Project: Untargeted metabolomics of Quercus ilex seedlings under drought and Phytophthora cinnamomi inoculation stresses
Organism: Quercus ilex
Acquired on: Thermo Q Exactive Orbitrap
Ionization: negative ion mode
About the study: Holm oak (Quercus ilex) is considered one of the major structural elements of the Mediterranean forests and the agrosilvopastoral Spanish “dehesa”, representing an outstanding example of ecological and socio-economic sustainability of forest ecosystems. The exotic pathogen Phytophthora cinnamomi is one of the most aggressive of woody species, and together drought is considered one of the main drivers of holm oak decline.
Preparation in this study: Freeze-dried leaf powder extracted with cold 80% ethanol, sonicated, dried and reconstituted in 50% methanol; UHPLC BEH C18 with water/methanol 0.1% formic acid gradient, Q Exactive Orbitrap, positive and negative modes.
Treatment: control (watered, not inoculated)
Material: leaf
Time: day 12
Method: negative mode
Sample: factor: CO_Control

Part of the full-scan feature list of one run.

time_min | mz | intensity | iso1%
3.59 | 600.119 | 8.5e5 | 27
3.60 | 664.070 | 7.8e6 | 71
3.60 | 953.141 | 1.2e6 | 87
3.61 | 865.198 | 8.4e6 | 49
3.61 | 315.072 | 5.6e6 | 14
3.61 | 464.091 | 1.2e6 | -
3.61 | 591.114 | 8.8e5 | -
3.62 | 125.024 | 2.2e6 | -
3.62 | 345.061 | 1.3e6 | 20
3.62 | 389.145 | 8.4e5 | 17
3.62 | 433.077 | 1.7e6 | 20
3.62 | 479.083 | 1.3e6 | 24
3.62 | 437.109 | 1.2e6 | 20
3.63 | 463.088 | 5.5e6 | -
3.63 | 509.093 | 3.8e6 | 25
3.63 | 327.051 | 2.9e6 | 20
3.63 | 561.065 | 2.4e6 | 24
3.63 | 169.014 | 4.8e6 | 8
3.63 | 361.077 | 1.0e6 | -
3.64 | 203.083 | 9.3e6 | 11
3.64 | 271.070 | 2.8e6 | 13
3.64 | 109.029 | 1.3e6 | -
3.64 | 301.059 | 1.0e6 | -
3.64 | 514.038 | 5.5e6 | 46
3.64 | 323.134 | 2.5e6 | 17
3.64 | 323.041 | 1.0e6 | 12
3.64 | 745.140 | 1.0e6 | 37
3.64 | 808.102 | 9.3e5 | 78
3.64 | 279.108 | 9.2e5 | 16
3.64 | 754.091 | 9.0e5 | 71
3.64 | 519.103 | 8.7e5 | 49
3.66 | 746.094 | 4.5e6 | 79
3.66 | 181.051 | 1.3e6 | -
3.66 | 881.193 | 3.3e6 | 51
3.66 | 620.072 | 9.5e5 | 71
3.68 | 429.104 | 1.0e6 | 22
3.69 | 137.024 | 4.4e6 | -
3.69 | 645.122 | 4.2e6 | 35
3.69 | 329.088 | 1.5e6 | 18
3.69 | 599.116 | 1.5e6 | 37
